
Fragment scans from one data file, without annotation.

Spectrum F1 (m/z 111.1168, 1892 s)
m/z: 102.1279 103.1309 111.1165 103.9554
Abundance: 100 8 2 1

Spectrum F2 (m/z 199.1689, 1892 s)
m/z: 199.1689
Abundance: 100

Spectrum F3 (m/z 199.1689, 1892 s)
m/z: 140.9841 112.9911 168.0525 141.0199 139.9551 111.1192 127.0563 143.9927 184.8181
Abundance: 100 30 28 21 16 11 11 11 8

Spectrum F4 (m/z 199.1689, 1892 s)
m/z: 186.0620 106.0615 129.0669 143.9990 143.9366
Abundance: 100 45 24 22 18

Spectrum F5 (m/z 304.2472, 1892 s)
m/z: 304.2475
Abundance: 100

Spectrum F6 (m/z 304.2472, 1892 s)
m/z: 111.1141 195.9735 273.1412 219.8221 113.1182 193.0632
Abundance: 100 34 10 10 7 6

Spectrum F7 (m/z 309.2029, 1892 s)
m/z: 309.2031
Abundance: 100

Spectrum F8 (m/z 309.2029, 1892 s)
m/z: 167.0568 141.0558 179.0820 209.1145 225.1206 237.1492 266.1766 144.0846 249.0933 221.1237 215.1880 123.0857 235.1374 170.1054 235.0772 292.2592 171.0925 245.1019 267.0178 211.9347 267.0537 220.0965 239.2631
Abundance: 100 99 83 79 78 74 73 72 68 52 50 45 44 42 40 38 33 29 28 27 25 21 14

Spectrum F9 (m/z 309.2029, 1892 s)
m/z: 172.1118 131.0849 168.0704 250.1071 279.1825 263.1543 144.0780 249.1001 226.1286 202.0841 206.0748 246.9509 218.1013 176.9904 237.0919 114.9838 249.1306 309.2029 297.6829 169.0780 197.1917
Abundance: 100 94 87 86 83 82 81 76 66 56 51 44 38 36 34 33 27 24 22 22 17

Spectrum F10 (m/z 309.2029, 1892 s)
m/z: 167.0614 172.9823 167.1028 148.1137 125.0946 249.0803 176.1165 208.9500 144.0867 156.9793 203.0919 197.0116 249.1081 144.1137 278.9698 251.2518 190.0755 250.0968 166.2163 148.1451
Abundance: 100 25 25 16 13 11 11 11 10 9 9 8 8 7 7 7 7 7 5 5

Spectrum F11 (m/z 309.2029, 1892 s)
m/z: 167.0554 221.1221 236.1352 121.0884 142.9024 197.9744 144.0812 239.0495 277.0857 136.1120 181.0726 173.1122 280.1094 128.0580 279.1685 299.2743 223.8584 194.1015 251.1516 198.7836 249.0904
Abundance: 100 62 56 44 36 33 32 30 27 26 25 24 22 19 18 18 17 16 16 14 12

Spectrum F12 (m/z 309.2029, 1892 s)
m/z: 109.0613 208.1191 158.0979 138.0904 292.0903 249.0941 178.0407 153.1846 210.1321 279.1874 251.0801 234.7998 195.0885
Abundance: 100 93 79 72 45 38 26 25 24 23 20 18 16
